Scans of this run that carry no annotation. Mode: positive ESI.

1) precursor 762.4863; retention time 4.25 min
{"peakList": [[89.0628, 12], [95.0489, 8], [133.0871, 17], [135.0838, 10], [199.1349, 100], [200.1379, 16], [411.2274, 8], [645.4005, 9], [759.2914, 8], [762.4822, 67]]}

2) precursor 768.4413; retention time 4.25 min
{"peakList": [[89.0612, 20], [133.0885, 33], [195.0373, 23], [198.1136, 17], [199.1367, 100], [243.1450, 23], [436.2826, 20], [452.7790, 17], [705.0347, 19], [768.4394, 99]]}

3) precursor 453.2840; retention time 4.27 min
{"peakList": [[102.0697, 10], [203.1172, 10], [211.2129, 10], [229.1470, 16], [315.0862, 12], [337.0173, 15], [399.1649, 12], [417.2747, 10], [429.1566, 10], [453.2818, 100]]}

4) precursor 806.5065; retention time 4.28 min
{"peakList": [[127.1569, 6], [133.0909, 12], [199.1353, 100], [200.1371, 6], [253.1364, 7], [444.1937, 8], [461.3266, 7], [688.5519, 7], [726.5587, 8], [806.5112, 36]]}

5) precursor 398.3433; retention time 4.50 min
{"peakList": [[75.1021, 1], [109.0644, 1], [121.1032, 1], [153.8095, 1], [173.1308, 1], [235.0778, 1], [239.1341, 1], [339.2227, 1], [396.3012, 1], [398.3445, 100]]}

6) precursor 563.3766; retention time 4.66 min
{"peakList": [[89.0628, 8], [102.0690, 8], [133.0875, 19], [140.0738, 7], [177.1102, 5], [320.1978, 6], [555.2592, 6], [561.2947, 6], [561.3358, 11], [563.3806, 100]]}

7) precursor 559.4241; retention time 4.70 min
{"peakList": [[117.0905, 51], [133.0853, 29], [155.1004, 27], [175.1313, 100], [233.1747, 59], [304.1934, 25], [522.2952, 28], [541.3929, 53], [542.4114, 41], [559.4220, 42]]}

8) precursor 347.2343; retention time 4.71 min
{"peakList": [[149.0760, 15], [158.0626, 11], [161.0706, 8], [175.0884, 18], [218.0805, 7], [219.0781, 5], [221.0887, 10], [244.2089, 5], [287.2168, 9], [347.2348, 100]]}

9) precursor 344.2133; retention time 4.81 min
{"peakList": [[146.0571, 4], [147.0582, 6], [159.0710, 4], [172.0350, 5], [184.0737, 5], [186.0770, 4], [284.2032, 9], [285.1962, 11], [286.2085, 4], [344.2117, 100]]}

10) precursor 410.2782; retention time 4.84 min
{"peakList": [[128.0624, 39], [135.1195, 46], [143.1094, 37], [147.0814, 44], [171.0812, 43], [185.1006, 48], [223.1747, 43], [225.1270, 55], [267.1754, 50], [410.2827, 100]]}

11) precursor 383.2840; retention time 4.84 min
{"peakList": [[89.0602, 2], [133.0869, 2], [171.1385, 100], [172.1424, 17], [173.1481, 2], [365.2545, 14], [366.2561, 3]]}

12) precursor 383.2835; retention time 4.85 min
{"peakList": [[89.0615, 1], [171.1385, 100], [172.1415, 10], [365.2553, 15], [366.2589, 3]]}

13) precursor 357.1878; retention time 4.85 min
{"peakList": [[109.0631, 4], [137.0596, 4], [145.1042, 4], [153.0175, 4], [221.1513, 6], [239.9826, 7], [290.9807, 4], [300.1930, 9], [313.1613, 8], [357.1880, 100]]}

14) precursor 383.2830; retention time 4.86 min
{"peakList": [[133.0882, 1], [171.1386, 100], [172.1410, 10], [365.2559, 11], [366.2571, 4], [381.1852, 1]]}

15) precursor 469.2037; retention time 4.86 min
{"peakList": [[119.0882, 23], [133.1031, 11], [147.1190, 30], [171.1367, 13], [289.1427, 9], [407.2112, 11], [410.1826, 8], [467.2227, 14], [467.2766, 24], [469.2072, 100]]}

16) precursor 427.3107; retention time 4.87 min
{"peakList": [[89.0609, 1], [133.0841, 1], [171.1390, 100], [172.1421, 13], [173.1452, 2], [177.1162, 1], [409.2814, 13], [410.2768, 2], [427.3083, 3]]}

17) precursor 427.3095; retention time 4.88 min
{"peakList": [[89.0595, 2], [133.0866, 2], [171.1388, 100], [172.1423, 12], [173.1439, 1], [177.1105, 1], [409.2814, 19], [410.2831, 4], [427.3132, 2]]}

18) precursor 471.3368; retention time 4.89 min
{"peakList": [[89.0601, 3], [127.1129, 1], [133.0864, 3], [171.1385, 100], [172.1416, 11], [177.1143, 1], [453.3050, 15], [454.3104, 6], [469.2045, 1], [471.3341, 4]]}

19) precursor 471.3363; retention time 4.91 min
{"peakList": [[89.0603, 4], [133.0860, 3], [171.1388, 100], [172.1425, 10], [173.1451, 1], [453.3074, 17], [454.3102, 5], [471.3368, 4]]}

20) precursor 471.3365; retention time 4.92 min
{"peakList": [[89.0597, 4], [133.0870, 3], [171.1389, 100], [172.1427, 13], [177.1137, 2], [303.2166, 1], [453.3056, 15], [454.3094, 6], [471.3369, 4]]}

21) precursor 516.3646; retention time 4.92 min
{"peakList": [[89.0602, 3], [133.0872, 4], [171.1388, 100], [172.1422, 11], [173.1452, 1], [177.1138, 2], [497.3323, 18], [498.3362, 4], [514.3590, 22], [516.3630, 1]]}

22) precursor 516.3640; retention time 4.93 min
{"peakList": [[89.0601, 4], [133.0863, 4], [171.1388, 100], [172.1424, 10], [177.1117, 2], [303.2175, 1], [497.3326, 24], [498.3369, 5], [514.3591, 30], [516.3646, 2]]}

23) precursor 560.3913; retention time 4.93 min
{"peakList": [[89.0601, 5], [133.0865, 5], [171.1388, 100], [172.1420, 11], [177.1138, 2], [303.2192, 2], [541.3585, 19], [542.3625, 5], [558.3846, 40], [560.3906, 3]]}

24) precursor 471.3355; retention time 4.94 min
{"peakList": [[89.0593, 2], [133.0872, 3], [171.1389, 100], [172.1421, 11], [177.1122, 2], [215.1656, 1], [453.3052, 16], [454.3094, 4], [471.3343, 4]]}

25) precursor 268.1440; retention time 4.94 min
{"peakList": [[163.0284, 16], [171.1431, 39], [183.1341, 13], [189.0436, 19], [205.0863, 16], [207.0588, 26], [233.0707, 26], [251.0857, 24], [266.0646, 12], [268.1439, 100]]}

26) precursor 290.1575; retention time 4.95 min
{"peakList": [[145.0175, 11], [159.1066, 8], [163.0288, 14], [171.1378, 28], [205.0899, 12], [220.8127, 8], [233.0750, 10], [251.0823, 14], [277.0980, 10], [290.1581, 100]]}

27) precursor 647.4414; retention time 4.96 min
{"peakList": [[89.0610, 6], [133.0865, 7], [171.1389, 100], [172.1433, 10], [177.1133, 2], [303.2155, 1], [629.4113, 16], [630.4120, 5], [631.4176, 2], [647.4412, 25]]}

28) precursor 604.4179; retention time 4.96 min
{"peakList": [[89.0599, 6], [133.0869, 7], [171.1387, 100], [172.1425, 11], [177.1124, 2], [215.1648, 1], [585.3860, 16], [586.3879, 5], [602.4116, 51], [604.4161, 3]]}

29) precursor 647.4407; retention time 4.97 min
{"peakList": [[89.0601, 7], [133.0867, 8], [171.1387, 100], [172.1420, 9], [177.1123, 3], [303.2177, 2], [629.4117, 18], [630.4137, 6], [631.4128, 1], [647.4409, 27]]}

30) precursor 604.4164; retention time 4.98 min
{"peakList": [[89.0601, 6], [133.0869, 7], [171.1388, 100], [172.1418, 11], [177.1137, 2], [215.1672, 1], [585.3853, 15], [586.3879, 5], [602.4111, 47], [604.4165, 3]]}

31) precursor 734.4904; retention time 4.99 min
{"peakList": [[89.0598, 7], [133.0867, 9], [171.1387, 100], [172.1413, 11], [175.0964, 2], [177.1116, 3], [215.1640, 3], [717.4636, 6], [718.4676, 3], [734.4905, 47]]}

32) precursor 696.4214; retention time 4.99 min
{"peakList": [[171.1402, 5], [172.1441, 2], [551.3038, 4], [693.4721, 2], [696.4222, 100]]}

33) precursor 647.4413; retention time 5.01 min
{"peakList": [[89.0598, 7], [133.0868, 7], [171.1389, 100], [172.1418, 6], [177.1136, 1], [215.1645, 1], [303.2187, 1], [629.4121, 11], [630.4182, 4], [647.4417, 18]]}

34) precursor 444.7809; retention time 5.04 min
{"peakList": [[89.0580, 6], [127.1115, 6], [133.0872, 9], [171.1383, 100], [172.1429, 12], [177.1161, 4], [268.1795, 3], [273.1718, 3], [441.1362, 3], [442.2655, 3]]}

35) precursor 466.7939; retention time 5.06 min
{"peakList": [[89.0619, 10], [127.1153, 6], [133.0865, 21], [171.1375, 100], [172.1419, 12], [177.1161, 6], [277.0056, 11], [313.2917, 5], [391.1445, 14], [409.1548, 12]]}

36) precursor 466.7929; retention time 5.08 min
{"peakList": [[133.0859, 10], [171.1376, 100], [187.1501, 7], [209.0488, 7], [373.1405, 14], [391.1425, 10], [409.1563, 14], [437.1847, 7], [450.2618, 12], [466.7881, 9]]}

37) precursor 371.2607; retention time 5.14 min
{"peakList": [[145.0305, 34], [161.0605, 20], [177.0559, 100], [219.0654, 14], [253.0833, 18], [285.1144, 28], [325.2532, 14], [353.2474, 21], [369.1354, 33], [371.2575, 26]]}

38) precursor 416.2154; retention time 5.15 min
{"peakList": [[107.0915, 3], [119.0864, 100], [120.0853, 11], [133.0641, 4], [135.0823, 27], [137.0874, 5], [221.1502, 3], [391.1473, 12], [409.1649, 4], [416.2116, 4]]}

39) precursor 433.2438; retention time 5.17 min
{"peakList": [[119.0875, 100], [133.0663, 13], [135.0807, 45], [147.0636, 7], [405.1581, 9], [415.1798, 8], [415.2162, 29], [416.2127, 16], [423.1707, 18], [433.2487, 9]]}

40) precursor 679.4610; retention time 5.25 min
{"peakList": [[137.0563, 4], [149.0976, 3], [335.1678, 8], [357.1433, 5], [405.1622, 5], [428.8757, 3], [544.6221, 3], [674.9625, 5], [677.3046, 4], [679.4633, 100]]}

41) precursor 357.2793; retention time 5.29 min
{"peakList": [[121.1022, 20], [130.0813, 25], [133.0648, 15], [135.1204, 21], [147.1138, 24], [215.1773, 20], [247.1670, 15], [261.1847, 16], [275.2037, 18], [357.2841, 100]]}

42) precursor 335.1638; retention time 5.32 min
{"peakList": [[91.0552, 5], [133.0575, 5], [135.1187, 6], [141.0227, 6], [197.1626, 6], [215.1749, 6], [281.2531, 7], [289.0543, 8], [317.2463, 15], [335.1629, 100]]}

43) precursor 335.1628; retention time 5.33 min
{"peakList": [[103.0762, 7], [134.0808, 8], [144.0917, 7], [227.2052, 8], [251.1784, 7], [275.1581, 7], [298.2417, 7], [315.2028, 8], [319.1897, 13], [335.1609, 100]]}

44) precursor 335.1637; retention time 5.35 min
{"peakList": [[107.0864, 12], [123.1175, 9], [129.0735, 13], [187.0582, 9], [197.1295, 8], [215.1407, 7], [227.2010, 9], [273.1107, 9], [317.2530, 13], [335.1622, 100]]}

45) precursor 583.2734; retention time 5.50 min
{"peakList": [[131.0886, 11], [201.1598, 20], [227.1996, 12], [464.2422, 19], [503.2698, 12], [521.2767, 20], [523.2628, 23], [580.3549, 12], [581.2890, 97], [583.2665, 100]]}

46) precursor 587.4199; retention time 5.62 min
{"peakList": [[89.0601, 4], [133.0860, 4], [177.1132, 1], [199.1699, 100], [200.1737, 12], [201.1756, 1], [569.3906, 13], [570.3890, 4], [584.2758, 1], [587.4190, 10]]}

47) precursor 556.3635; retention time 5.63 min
{"peakList": [[103.0409, 7], [133.0869, 4], [163.1004, 7], [199.1705, 100], [200.1727, 23], [235.1220, 4], [331.2649, 5], [339.2073, 4], [539.3341, 6], [556.3667, 30]]}

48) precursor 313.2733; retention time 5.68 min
{"peakList": [[95.0889, 15], [123.1164, 8], [125.0981, 7], [133.1041, 10], [203.0851, 8], [239.1861, 8], [254.1427, 8], [293.2721, 8], [294.1249, 6], [313.2760, 100]]}

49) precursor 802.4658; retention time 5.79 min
{"peakList": [[215.1219, 10], [313.2669, 7], [349.2351, 10], [415.2255, 10], [433.2345, 64], [434.2370, 10], [476.2757, 100], [477.2754, 25], [609.3127, 8], [695.3796, 10]]}

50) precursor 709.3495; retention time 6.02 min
{"peakList": [[89.0624, 12], [121.1037, 11], [133.0893, 12], [297.2472, 11], [649.3049, 19], [663.9342, 9], [698.4487, 10], [705.9636, 9], [707.4173, 30], [709.3441, 100]]}

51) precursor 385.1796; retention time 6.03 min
{"peakList": [[81.0695, 7], [84.0832, 17], [91.0557, 8], [147.1141, 6], [148.1203, 6], [151.1494, 7], [153.1669, 7], [171.1341, 7], [342.2166, 10], [385.1806, 100]]}

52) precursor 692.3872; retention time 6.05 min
{"peakList": [[121.1006, 72], [161.1372, 66], [177.1142, 67], [255.2153, 83], [495.2961, 69], [517.2839, 83], [615.3500, 100], [635.3414, 71], [637.3187, 76], [692.3786, 83]]}

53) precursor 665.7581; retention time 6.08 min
{"peakList": [[85.1036, 18], [89.0594, 34], [133.0880, 100], [177.1133, 47], [221.1414, 17], [291.2338, 21], [660.4152, 23], [662.3983, 22], [663.4008, 40], [665.7553, 40]]}

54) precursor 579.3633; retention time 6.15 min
{"peakList": [[85.1020, 27], [89.0607, 89], [121.0646, 28], [133.0858, 100], [166.0910, 28], [177.1142, 55], [221.1395, 33], [247.2042, 29], [291.2343, 24], [571.6982, 23]]}

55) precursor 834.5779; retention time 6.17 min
{"peakList": [[87.0442, 2], [89.0600, 10], [133.0869, 10], [177.1127, 5], [227.2016, 100], [228.2046, 14], [247.2062, 2], [832.5439, 7], [833.0464, 6], [834.5782, 42]]}

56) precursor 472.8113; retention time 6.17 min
{"peakList": [[89.0601, 10], [133.0869, 11], [177.1123, 4], [183.1746, 4], [199.1243, 2], [210.1157, 2], [221.1399, 2], [227.2014, 100], [228.2034, 12], [464.2986, 3]]}

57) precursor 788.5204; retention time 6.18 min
{"peakList": [[87.0449, 2], [89.0604, 8], [133.0868, 14], [177.1133, 5], [227.2014, 100], [228.2051, 13], [247.2079, 4], [291.2322, 3], [773.5240, 4], [788.5188, 14]]}

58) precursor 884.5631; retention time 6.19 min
{"peakList": [[133.0865, 3], [177.1136, 3], [227.2011, 13], [228.2041, 6], [229.2100, 2], [683.3853, 2], [880.6076, 7], [881.6088, 3], [882.0348, 2], [884.5638, 100]]}

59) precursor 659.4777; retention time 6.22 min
{"peakList": [[89.0602, 6], [133.0868, 6], [177.1131, 2], [227.2017, 100], [228.2053, 14], [229.2078, 2], [641.4489, 9], [642.4525, 3], [659.4775, 15]]}

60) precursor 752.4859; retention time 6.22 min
{"peakList": [[89.0598, 1], [133.0868, 2], [227.2012, 6], [228.2043, 4], [229.2076, 2], [551.3053, 3], [748.5294, 2], [749.4507, 2], [749.5394, 2], [752.4859, 100]]}

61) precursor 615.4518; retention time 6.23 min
{"peakList": [[89.0606, 4], [133.0863, 5], [177.1131, 3], [221.1391, 1], [227.2017, 100], [228.2049, 15], [229.2074, 2], [597.4213, 17], [598.4249, 6], [615.4513, 19]]}

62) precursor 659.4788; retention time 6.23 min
{"peakList": [[89.0603, 5], [133.0869, 5], [177.1138, 2], [227.2017, 100], [228.2052, 15], [229.2074, 2], [641.4481, 9], [642.4522, 3], [659.4783, 15]]}

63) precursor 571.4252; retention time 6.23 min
{"peakList": [[89.0600, 3], [133.0866, 4], [177.1139, 2], [227.2019, 100], [228.2054, 15], [229.2087, 1], [553.3964, 14], [554.3992, 4], [571.4254, 9]]}

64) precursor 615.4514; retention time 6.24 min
{"peakList": [[89.0604, 4], [133.0865, 5], [177.1134, 2], [227.2017, 100], [228.2050, 15], [229.2084, 2], [597.4216, 16], [598.4244, 5], [599.4277, 1], [615.4515, 17]]}

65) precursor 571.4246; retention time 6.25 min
{"peakList": [[89.0602, 4], [133.0866, 4], [177.1133, 2], [227.2016, 100], [228.2051, 15], [229.2085, 2], [553.3957, 14], [554.3982, 4], [571.4256, 8]]}

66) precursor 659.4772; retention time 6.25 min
{"peakList": [[89.0603, 5], [133.0867, 6], [177.1126, 2], [227.2016, 100], [228.2055, 15], [229.2082, 1], [641.4489, 9], [642.4514, 3], [659.4777, 15]]}

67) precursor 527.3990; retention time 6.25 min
{"peakList": [[89.0599, 3], [133.0865, 3], [177.1117, 1], [227.2015, 100], [228.2052, 15], [229.2077, 2], [509.3690, 14], [510.3721, 4], [511.3753, 1], [527.3983, 5]]}

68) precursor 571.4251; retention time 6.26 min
{"peakList": [[89.0602, 4], [133.0868, 4], [177.1132, 2], [227.2014, 100], [228.2047, 15], [229.2077, 1], [553.3951, 20], [554.3979, 6], [555.4003, 1], [571.4247, 13]]}

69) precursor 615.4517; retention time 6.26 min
{"peakList": [[89.0605, 4], [133.0867, 5], [177.1130, 2], [227.2016, 100], [228.2049, 15], [229.2066, 1], [597.4219, 12], [598.4242, 4], [615.4509, 14]]}

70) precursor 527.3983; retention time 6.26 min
{"peakList": [[89.0601, 3], [133.0868, 3], [177.1126, 2], [227.2016, 100], [228.2047, 14], [229.2074, 2], [509.3693, 14], [510.3734, 4], [527.3983, 5]]}

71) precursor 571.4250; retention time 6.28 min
{"peakList": [[89.0604, 4], [133.0868, 4], [177.1130, 2], [227.2017, 100], [228.2048, 15], [229.2090, 1], [553.3951, 14], [554.3988, 4], [571.4245, 9]]}

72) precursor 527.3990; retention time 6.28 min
{"peakList": [[89.0604, 3], [133.0865, 3], [177.1122, 2], [227.2016, 100], [228.2049, 14], [229.2081, 2], [509.3691, 16], [510.3740, 4], [527.3978, 5]]}

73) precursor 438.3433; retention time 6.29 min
{"peakList": [[89.0605, 1], [133.0865, 1], [227.2017, 100], [228.2048, 14], [229.2076, 1], [421.3171, 14], [422.3188, 3], [438.3427, 3]]}

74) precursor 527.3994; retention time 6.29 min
{"peakList": [[89.0604, 3], [133.0863, 3], [177.1135, 1], [227.2016, 100], [228.2048, 15], [229.2074, 1], [509.3695, 15], [510.3722, 4], [527.3973, 6]]}

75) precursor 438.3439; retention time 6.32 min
{"peakList": [[133.0866, 2], [227.2017, 100], [228.2049, 15], [229.2080, 2], [421.3167, 11], [422.3150, 2], [438.3425, 2]]}

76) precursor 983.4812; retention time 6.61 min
{"peakList": [[343.2234, 13], [623.3546, 14], [683.3797, 20], [743.4005, 13], [863.4375, 10], [923.4689, 21], [979.4987, 11], [981.4984, 49], [981.6259, 27], [983.4882, 100]]}

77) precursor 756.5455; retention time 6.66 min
{"peakList": [[89.0596, 28], [133.0849, 36], [183.1397, 20], [199.1315, 21], [307.2650, 62], [308.2714, 22], [325.2770, 73], [753.4150, 53], [754.4118, 47], [756.5386, 100]]}

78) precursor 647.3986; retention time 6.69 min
{"peakList": [[135.1154, 5], [227.2012, 5], [228.2058, 7], [229.2052, 4], [255.2379, 3], [325.2725, 7], [644.4111, 5], [645.3630, 3], [645.4233, 10], [647.3971, 100]]}

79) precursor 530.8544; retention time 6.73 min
{"peakList": [[89.0599, 10], [133.0870, 5], [177.1126, 5], [211.2084, 5], [255.2325, 100], [256.2362, 21], [315.2108, 4], [522.3434, 8], [529.3176, 6], [530.8561, 8]]}

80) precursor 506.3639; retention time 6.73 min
{"peakList": [[89.0609, 10], [99.0449, 3], [133.0866, 5], [177.1079, 4], [254.1431, 4], [255.2331, 100], [256.2350, 18], [447.2766, 3], [497.8514, 2], [500.3275, 6]]}

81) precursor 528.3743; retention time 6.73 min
{"peakList": [[89.0598, 10], [133.0868, 8], [177.1091, 5], [211.2060, 4], [227.2045, 4], [255.2317, 100], [256.2350, 13], [509.4071, 5], [519.8566, 5], [522.3336, 5]]}

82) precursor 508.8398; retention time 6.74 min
{"peakList": [[89.0602, 9], [133.0868, 9], [177.1137, 6], [210.1163, 3], [211.2050, 6], [255.2327, 100], [256.2355, 17], [500.3286, 4], [507.2908, 4], [508.8414, 7]]}

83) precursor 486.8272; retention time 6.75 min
{"peakList": [[89.0586, 11], [133.0856, 12], [177.1156, 8], [210.1182, 3], [221.1380, 4], [255.2319, 100], [256.2353, 24], [333.1841, 3], [478.3166, 5], [485.3053, 7]]}

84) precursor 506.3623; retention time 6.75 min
{"peakList": [[89.0586, 6], [133.0875, 6], [177.1122, 3], [210.1132, 3], [211.2029, 5], [255.2332, 100], [256.2347, 17], [293.2118, 3], [497.8511, 3], [500.3300, 3]]}

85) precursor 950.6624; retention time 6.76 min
{"peakList": [[89.0600, 8], [133.0867, 13], [177.1129, 3], [255.2333, 100], [256.2361, 18], [257.2404, 1], [265.1646, 1], [284.2667, 1], [933.6511, 1], [950.6641, 34]]}

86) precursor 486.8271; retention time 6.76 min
{"peakList": [[89.0603, 8], [133.0867, 8], [177.1176, 4], [211.2095, 3], [232.1326, 4], [255.2330, 100], [256.2343, 16], [333.1909, 3], [478.3118, 5], [485.3076, 3]]}

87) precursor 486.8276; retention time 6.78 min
{"peakList": [[89.0590, 10], [90.0645, 4], [133.0846, 6], [166.0893, 3], [177.1118, 3], [211.2069, 5], [232.1301, 5], [255.2325, 100], [256.2364, 18], [485.3002, 5]]}

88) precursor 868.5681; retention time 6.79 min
{"peakList": [[89.0595, 2], [133.0867, 2], [255.2325, 9], [256.2373, 10], [257.2389, 3], [639.3575, 3], [847.5992, 1], [864.6210, 7], [865.6255, 4], [868.5679, 100]]}

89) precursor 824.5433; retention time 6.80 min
{"peakList": [[255.2328, 6], [256.2356, 5], [257.2383, 2], [595.3285, 2], [820.5933, 5], [821.5951, 2], [824.5429, 100]]}

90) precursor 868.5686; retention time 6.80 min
{"peakList": [[89.0623, 1], [255.2323, 10], [256.2358, 8], [257.2383, 2], [639.3612, 2], [640.3571, 2], [864.6141, 5], [865.6119, 3], [868.5693, 100]]}

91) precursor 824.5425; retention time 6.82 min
{"peakList": [[255.2323, 7], [256.2356, 5], [257.2408, 2], [595.3301, 2], [820.5933, 5], [821.5891, 2], [824.5427, 100]]}

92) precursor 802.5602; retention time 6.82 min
{"peakList": [[89.0600, 7], [133.0876, 9], [177.1128, 4], [221.1392, 2], [255.2327, 100], [256.2360, 21], [257.2377, 3], [387.3099, 2], [431.3330, 1], [802.5620, 8]]}

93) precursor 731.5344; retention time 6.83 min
{"peakList": [[89.0602, 5], [133.0869, 6], [177.1132, 2], [255.2328, 100], [256.2360, 18], [257.2388, 2], [713.5035, 5], [714.5073, 2], [731.5352, 15]]}

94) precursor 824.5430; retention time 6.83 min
{"peakList": [[89.0615, 1], [255.2323, 6], [256.2356, 5], [257.2381, 3], [595.3295, 3], [820.5928, 4], [821.5870, 3], [824.5419, 100]]}

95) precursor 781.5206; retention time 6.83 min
{"peakList": [[779.5125, 100], [781.5183, 11]]}

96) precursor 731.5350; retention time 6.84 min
{"peakList": [[89.0605, 5], [133.0867, 6], [177.1129, 3], [255.2328, 100], [256.2361, 16], [257.2398, 2], [713.5056, 10], [714.5085, 4], [715.5101, 1], [731.5345, 30]]}

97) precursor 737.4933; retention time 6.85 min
{"peakList": [[507.2780, 1], [735.4864, 100], [737.4916, 11]]}

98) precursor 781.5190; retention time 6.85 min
{"peakList": [[551.3070, 1], [779.5134, 100], [781.5184, 11]]}

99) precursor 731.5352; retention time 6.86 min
{"peakList": [[89.0604, 5], [133.0867, 6], [177.1127, 3], [255.2328, 100], [256.2363, 17], [257.2389, 2], [713.5045, 6], [714.5052, 2], [731.5355, 16]]}

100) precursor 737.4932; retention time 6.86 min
{"peakList": [[735.4872, 100], [737.4935, 10]]}

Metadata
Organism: Homo sapiens
Mass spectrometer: maXis impact HD
Extract: 90% ethanol-water
Material: stool (fecal swab)
Method: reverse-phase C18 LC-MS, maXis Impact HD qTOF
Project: American Gut Phase 1 - Metabolomics
Tags: human, stool, fecal, metabolome
